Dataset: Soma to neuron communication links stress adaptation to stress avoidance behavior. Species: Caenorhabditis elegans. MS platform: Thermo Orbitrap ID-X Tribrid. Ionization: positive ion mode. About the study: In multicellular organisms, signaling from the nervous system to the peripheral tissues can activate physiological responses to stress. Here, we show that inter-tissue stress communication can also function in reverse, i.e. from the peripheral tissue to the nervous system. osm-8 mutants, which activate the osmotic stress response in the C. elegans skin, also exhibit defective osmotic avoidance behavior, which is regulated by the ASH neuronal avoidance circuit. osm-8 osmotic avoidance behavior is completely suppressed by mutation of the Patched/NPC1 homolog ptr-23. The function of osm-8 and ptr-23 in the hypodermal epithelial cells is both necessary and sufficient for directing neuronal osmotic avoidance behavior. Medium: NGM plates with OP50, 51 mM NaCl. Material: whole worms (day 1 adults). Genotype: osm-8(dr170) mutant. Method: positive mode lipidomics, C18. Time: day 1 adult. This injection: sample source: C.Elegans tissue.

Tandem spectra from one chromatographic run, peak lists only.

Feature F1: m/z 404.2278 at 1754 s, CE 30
74.096 | 38
88.112 | 100
97.064 | 29
99.044 | 34

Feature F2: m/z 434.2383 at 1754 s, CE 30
59.060 | 36
74.096 | 76
88.112 | 100
113.059 | 34
148.051 | 32
169.084 | 28
225.739 | 32
325.332 | 28

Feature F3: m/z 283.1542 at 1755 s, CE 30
104.992 | 100
111.080 | 83
111.896 | 75
158.204 | 75
213.226 | 94

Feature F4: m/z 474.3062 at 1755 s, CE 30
59.061 | 30
72.017 | 25
74.096 | 31
88.112 | 100
97.065 | 33
120.999 | 29
132.933 | 33

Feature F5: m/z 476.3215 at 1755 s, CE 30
59.060 | 71
74.096 | 100
88.112 | 69
97.064 | 61
102.128 | 65
239.101 | 49

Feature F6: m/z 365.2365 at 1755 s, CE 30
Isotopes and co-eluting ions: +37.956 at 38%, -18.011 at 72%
59.060 | 98
63.060 | 90
137.096 | 92
227.335 | 91
297.388 | 100
320.499 | 94

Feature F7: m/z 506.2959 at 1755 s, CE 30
57.067 | 28
59.060 | 36
60.000 | 34
88.112 | 100
97.065 | 46
99.044 | 46
123.080 | 50
438.881 | 28
474.786 | 35

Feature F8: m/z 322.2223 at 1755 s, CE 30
50.150 | 84
55.880 | 100
79.502 | 87
158.149 | 93
192.901 | 100
210.592 | 94

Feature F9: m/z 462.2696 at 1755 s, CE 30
88.112 | 100
99.044 | 72
102.128 | 42
113.082 | 35
123.081 | 45

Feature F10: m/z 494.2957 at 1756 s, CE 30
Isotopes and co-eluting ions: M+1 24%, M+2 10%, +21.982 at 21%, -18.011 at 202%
99.044 | 100
112.843 | 75
182.210 | 70
201.835 | 75

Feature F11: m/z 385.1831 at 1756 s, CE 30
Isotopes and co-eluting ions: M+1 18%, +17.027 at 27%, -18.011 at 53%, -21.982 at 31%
71.016 | 43
88.112 | 77
97.065 | 80
111.070 | 52
111.080 | 47
123.042 | 100
270.340 | 55

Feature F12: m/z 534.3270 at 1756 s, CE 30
59.061 | 96
88.112 | 100
285.872 | 89
298.117 | 90
307.375 | 87
482.184 | 80

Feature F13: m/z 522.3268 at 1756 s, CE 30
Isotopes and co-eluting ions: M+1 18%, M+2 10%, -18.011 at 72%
61.048 | 70
64.081 | 67
66.964 | 67
88.112 | 76
97.064 | 82
123.080 | 100
438.010 | 67
478.923 | 71
480.444 | 75
489.003 | 70

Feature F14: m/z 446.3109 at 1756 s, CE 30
75.897 | 32
88.112 | 100
97.065 | 47
102.937 | 30
383.770 | 29
385.357 | 33

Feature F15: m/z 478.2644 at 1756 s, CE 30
88.028 | 77
88.112 | 98
97.065 | 100
195.854 | 82

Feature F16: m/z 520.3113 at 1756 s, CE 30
88.112 | 76
97.064 | 62
101.059 | 59
102.128 | 100
173.081 | 58
385.400 | 57
500.252 | 60

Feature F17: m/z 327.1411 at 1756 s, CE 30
54.607 | 93
55.446 | 82
55.822 | 89
71.217 | 84
128.046 | 100
209.833 | 92
216.609 | 88

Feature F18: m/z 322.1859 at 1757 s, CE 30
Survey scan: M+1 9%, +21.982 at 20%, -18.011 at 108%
67.508 | 73
79.379 | 69
99.044 | 100
179.847 | 72

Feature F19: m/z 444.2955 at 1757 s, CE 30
50.076 | 39
57.028 | 36
77.914 | 48
88.112 | 100
114.901 | 41
262.064 | 40
264.802 | 44
301.169 | 45

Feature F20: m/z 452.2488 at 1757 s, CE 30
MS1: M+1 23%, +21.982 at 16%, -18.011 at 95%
56.912 | 74
88.112 | 99
99.044 | 89
189.217 | 100
344.113 | 73

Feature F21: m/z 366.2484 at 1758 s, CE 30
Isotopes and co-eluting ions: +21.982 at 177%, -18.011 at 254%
98.955 | 90
101.060 | 100
188.793 | 82
306.948 | 94

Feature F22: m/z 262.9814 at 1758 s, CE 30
61.948 | 25
65.085 | 19
104.852 | 19
104.992 | 100
120.011 | 19
132.138 | 39
169.085 | 21

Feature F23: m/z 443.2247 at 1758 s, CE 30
56.240 | 89
63.376 | 92
81.580 | 91
91.012 | 78
140.975 | 86
141.331 | 93
169.381 | 92
249.702 | 100
280.530 | 90
318.729 | 81

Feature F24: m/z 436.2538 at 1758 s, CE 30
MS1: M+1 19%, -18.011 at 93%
74.096 | 100
97.064 | 51
99.044 | 47
121.908 | 51
217.104 | 50
264.744 | 55

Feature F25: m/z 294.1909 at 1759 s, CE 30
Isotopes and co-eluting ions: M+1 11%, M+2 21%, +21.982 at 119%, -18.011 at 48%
51.650 | 100
68.779 | 97
140.338 | 98
175.964 | 92
213.115 | 92

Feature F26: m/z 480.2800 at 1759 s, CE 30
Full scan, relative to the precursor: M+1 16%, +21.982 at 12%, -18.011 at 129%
52.154 | 73
53.516 | 95
70.981 | 86
97.064 | 100
114.129 | 97
194.315 | 89

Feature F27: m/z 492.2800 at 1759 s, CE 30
59.060 | 69
74.097 | 59
97.064 | 100
175.915 | 61
227.212 | 57
229.971 | 53

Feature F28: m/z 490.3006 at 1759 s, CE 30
81.992 | 26
88.112 | 100
97.065 | 49
137.981 | 25
155.918 | 32

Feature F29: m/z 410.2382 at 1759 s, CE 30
105.812 | 97
127.940 | 90
151.347 | 100

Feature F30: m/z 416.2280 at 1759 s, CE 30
88.112 | 100
93.966 | 35
102.127 | 30
103.046 | 27
279.842 | 34
347.253 | 30
373.953 | 30

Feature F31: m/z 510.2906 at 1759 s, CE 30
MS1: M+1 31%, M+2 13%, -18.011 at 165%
70.181 | 100
84.879 | 88

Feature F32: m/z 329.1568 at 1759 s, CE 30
71.763 | 80
137.012 | 68
209.473 | 67
246.336 | 70
329.159 | 100

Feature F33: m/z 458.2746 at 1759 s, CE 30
65.428 | 58
68.022 | 60
82.210 | 62
88.112 | 100
289.724 | 57

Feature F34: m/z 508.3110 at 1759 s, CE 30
205.126 | 79
257.168 | 73
273.959 | 100
330.845 | 85

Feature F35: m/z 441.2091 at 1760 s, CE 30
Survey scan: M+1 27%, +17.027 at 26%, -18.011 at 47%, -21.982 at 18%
55.177 | 84
61.038 | 78
83.768 | 86
88.841 | 78
341.520 | 100
409.485 | 89

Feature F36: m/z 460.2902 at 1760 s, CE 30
59.060 | 61
64.330 | 60
68.239 | 66
68.244 | 67
81.664 | 60
88.112 | 100
119.084 | 78
229.658 | 66

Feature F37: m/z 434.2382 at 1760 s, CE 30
59.060 | 49
74.096 | 70
88.112 | 100
190.956 | 40
203.940 | 40
243.142 | 40
254.147 | 47

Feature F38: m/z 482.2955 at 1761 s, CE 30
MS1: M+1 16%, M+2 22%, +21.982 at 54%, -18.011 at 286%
55.473 | 100
122.394 | 85
199.700 | 91
201.535 | 95
369.981 | 98

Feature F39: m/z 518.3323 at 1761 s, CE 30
74.096 | 84
80.709 | 74
88.112 | 100
113.419 | 64

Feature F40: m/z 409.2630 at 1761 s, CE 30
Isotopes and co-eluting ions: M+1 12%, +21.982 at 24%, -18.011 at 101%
67.030 | 80
75.231 | 93
107.076 | 90
128.237 | 81
203.544 | 100
288.649 | 83

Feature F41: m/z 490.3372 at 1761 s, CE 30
74.097 | 30
88.112 | 100
97.037 | 30
97.064 | 46
132.874 | 25
328.148 | 26

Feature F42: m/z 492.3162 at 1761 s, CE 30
59.060 | 62
74.097 | 100
80.949 | 59
99.044 | 54
224.210 | 59
302.328 | 51
337.957 | 62

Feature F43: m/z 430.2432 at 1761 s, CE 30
88.112 | 100
123.081 | 31
198.930 | 27
287.242 | 29

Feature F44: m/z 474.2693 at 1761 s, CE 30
62.678 | 86
76.886 | 88
88.597 | 95
106.060 | 100
140.806 | 90
165.343 | 92

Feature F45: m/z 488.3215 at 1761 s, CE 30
54.262 | 41
57.869 | 38
59.060 | 47
69.546 | 39
70.331 | 37
88.112 | 100
107.546 | 42
123.080 | 54
137.751 | 45
185.544 | 39
186.314 | 42

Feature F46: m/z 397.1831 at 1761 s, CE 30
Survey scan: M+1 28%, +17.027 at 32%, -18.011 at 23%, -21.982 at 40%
50.391 | 89
51.342 | 74
57.651 | 67
60.876 | 71
63.941 | 76
65.818 | 77
84.821 | 73
97.065 | 72
107.808 | 73
129.253 | 84
191.328 | 74
209.080 | 100

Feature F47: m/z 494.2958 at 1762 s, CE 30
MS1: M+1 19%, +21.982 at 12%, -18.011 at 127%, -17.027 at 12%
59.060 | 94
60.062 | 100
99.044 | 98
100.140 | 75
188.143 | 89
328.982 | 94

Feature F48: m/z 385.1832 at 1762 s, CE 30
88.112 | 93
97.065 | 92
123.041 | 93
181.084 | 63
255.120 | 100
310.772 | 60

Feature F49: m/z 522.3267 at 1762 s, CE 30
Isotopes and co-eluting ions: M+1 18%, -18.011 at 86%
88.112 | 68
97.065 | 80
99.044 | 100
111.081 | 55
271.295 | 51
354.872 | 53
493.710 | 52

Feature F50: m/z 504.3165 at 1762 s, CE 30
59.089 | 54
66.037 | 50
88.112 | 100
113.059 | 55
286.041 | 50
475.303 | 58

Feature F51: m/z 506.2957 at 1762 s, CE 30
88.112 | 100
91.025 | 39
97.065 | 61
99.044 | 57
301.313 | 34

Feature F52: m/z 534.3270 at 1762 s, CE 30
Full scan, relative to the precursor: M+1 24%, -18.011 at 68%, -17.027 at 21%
57.736 | 50
59.860 | 48
66.469 | 44
84.796 | 46
93.544 | 56
99.043 | 61
123.081 | 100
137.095 | 46
180.542 | 47
250.536 | 52

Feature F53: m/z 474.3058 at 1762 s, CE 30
73.676 | 45
74.096 | 62
80.391 | 43
84.360 | 54
88.112 | 100
200.882 | 49

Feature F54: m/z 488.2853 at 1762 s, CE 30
73.074 | 40
88.112 | 100
123.080 | 52
167.981 | 44

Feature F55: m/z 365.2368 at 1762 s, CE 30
65.412 | 93
82.014 | 97
96.468 | 99
182.900 | 100

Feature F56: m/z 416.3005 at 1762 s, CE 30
59.060 | 46
65.056 | 37
88.112 | 100
102.127 | 55
119.949 | 36
174.001 | 39
371.875 | 41

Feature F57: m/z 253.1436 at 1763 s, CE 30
54.350 | 69
142.532 | 73
191.633 | 63
224.687 | 69
239.278 | 67
253.142 | 100

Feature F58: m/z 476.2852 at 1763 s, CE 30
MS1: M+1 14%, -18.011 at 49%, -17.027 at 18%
59.060 | 65
74.096 | 90
88.112 | 74
106.065 | 82
262.983 | 64
306.099 | 74
397.034 | 100
414.951 | 66

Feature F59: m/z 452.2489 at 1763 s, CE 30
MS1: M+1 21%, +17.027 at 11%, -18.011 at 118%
57.279 | 90
70.634 | 91
103.527 | 86
108.370 | 87
110.100 | 83
123.541 | 99
302.925 | 99
334.585 | 100
383.733 | 88

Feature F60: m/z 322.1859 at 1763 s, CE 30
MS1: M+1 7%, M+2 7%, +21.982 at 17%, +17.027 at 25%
99.381 | 76
111.080 | 100
113.726 | 72
128.820 | 69
160.532 | 75
191.473 | 78
